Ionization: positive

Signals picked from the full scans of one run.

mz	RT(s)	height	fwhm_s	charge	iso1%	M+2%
426.260	336	6.1e3	3	-	-	-
382.316	337	1.5e4	3	1	21	-
282.277	337	1.2e4	4	1	21	-
175.132	337	8.1e3	3	-	-	-
490.290	337	3.2e4	3	1	22	15
552.260	337	1.6e4	3	1	24	-
468.527	337	1.4e4	2	-	-	-
295.607	337	8.5e3	3	2	30	-
149.059	337	6.1e3	2	-	-	-
262.637	338	1.1e4	3	-	-	-
569.250	338	5.7e3	3	-	-	-
492.308	338	5.4e3	2	1	34	-
239.966	338	8.1e3	14	1	21	-
263.201	339	2.6e4	3	-	-	-
255.942	339	1.0e4	14	-	-	-
311.258	340	5.4e3	3	-	-	-
452.274	340	7.5e3	3	-	-	-
518.323	340	2.7e4	3	1	26	-
278.638	340	8.0e3	3	-	-	-
516.306	341	7.7e3	3	1	23	-
229.269	341	6.7e3	2	-	-	-
236.999	341	5.5e3	8	-	-	-
266.638	341	1.9e4	3	2	26	-
542.323	341	7.1e3	3	1	27	-
370.352	343	5.3e3	5	-	-	-
252.269	343	2.5e4	3	1	17	-
282.583	343	2.1e4	2	-	-	-
264.268	343	1.8e4	2	-	-	-
384.241	343	6.5e3	2	-	-	-
149.059	344	1.8e4	3	1	10	-
416.335	345	2.3e4	3	1	26	-
374.318	346	1.4e4	3	1	23	-
490.223	346	1.2e4	3	1	22	-
311.258	346	8.8e3	3	1	21	-
410.264	346	5.4e3	3	-	-	-
447.181	347	1.7e4	3	1	18	-
245.615	347	1.7e4	3	2	25	-
474.256	347	1.3e4	3	-	-	-
434.267	347	1.1e4	3	1	24	-
311.254	347	9.4e3	4	-	-	-
370.353	347	6.5e3	3	-	-	-
492.276	347	4.9e3	2	-	-	-
300.626	348	1.0e4	3	1	25	-
494.727	348	2.6e4	2	1	8	-
308.617	348	2.6e4	3	2	30	-
258.650	348	2.1e4	3	2	39	-
513.298	348	1.9e4	2	2	51	-
595.264	348	1.6e4	3	-	-	-
532.277	348	1.2e4	3	-	-	-
476.312	348	1.2e4	3	1	26	-
457.231	348	1.0e4	2	-	-	-
494.845	348	8.5e3	2	1	39	-
601.280	348	7.6e3	3	1	30	-
317.111	348	7.2e3	3	-	-	-
562.296	348	6.6e3	3	1	33	23
275.644	348	1.4e4	4	2	28	-
524.283	348	4.9e3	4	1	26	-
258.278	349	1.3e4	3	1	16	-
370.357	349	5.4e3	2	-	-	-
236.999	349	5.5e3	41	-	-	-
502.292	350	2.6e4	8	1	25	10
304.301	350	2.0e4	3	1	25	-
255.193	350	3.4e4	3	-	-	-
482.323	350	1.1e4	3	1	25	-
277.236	351	1.3e4	3	-	-	-
322.294	351	8.9e3	3	1	18	-
256.299	351	5.9e3	3	-	-	-
255.945	351	9.4e3	5	-	-	-
471.255	351	7.2e3	3	1	21	-
343.245	352	3.3e4	3	1	16	-
321.263	352	1.8e4	3	-	-	-
511.156	352	1.4e4	3	1	23	-
284.295	352	4.1e4	3	1	19	-
527.130	352	8.0e3	3	1	26	14
324.287	352	5.9e3	3	-	-	-
478.293	353	1.8e4	4	1	24	7
415.352	353	1.2e4	3	1	25	-
337.273	353	9.9e3	8	1	28	-
355.206	353	6.6e3	3	-	-	-
81.520	353	2.2e4	103	-	-	-
361.272	354	1.2e4	8	1	27	-
568.340	354	8.8e3	3	1	35	-
542.321	355	2.4e4	3	1	25	-
604.294	355	8.8e3	2	1	36	-
240.099	355	6.0e3	2	-	-	-
321.623	355	5.9e3	3	-	-	-
296.293	355	5.1e3	3	1	22	-
319.196	355	4.8e3	3	-	-	-
442.355	355	1.6e4	4	-	-	-
291.646	355	1.7e4	3	2	33	-
442.350	355	1.7e4	3	1	27	-
566.318	355	6.4e3	3	1	32	-
605.548	356	5.8e3	39	1	44	-
370.352	356	6.3e3	29	-	-	-
255.945	356	1.0e4	2	-	-	-
260.638	357	3.0e4	3	2	28	-
504.305	358	1.6e4	5	-	-	-
272.936	358	7.5e3	3	-	-	-
566.281	358	6.7e3	3	-	-	-
302.616	358	5.1e3	3	-	-	-
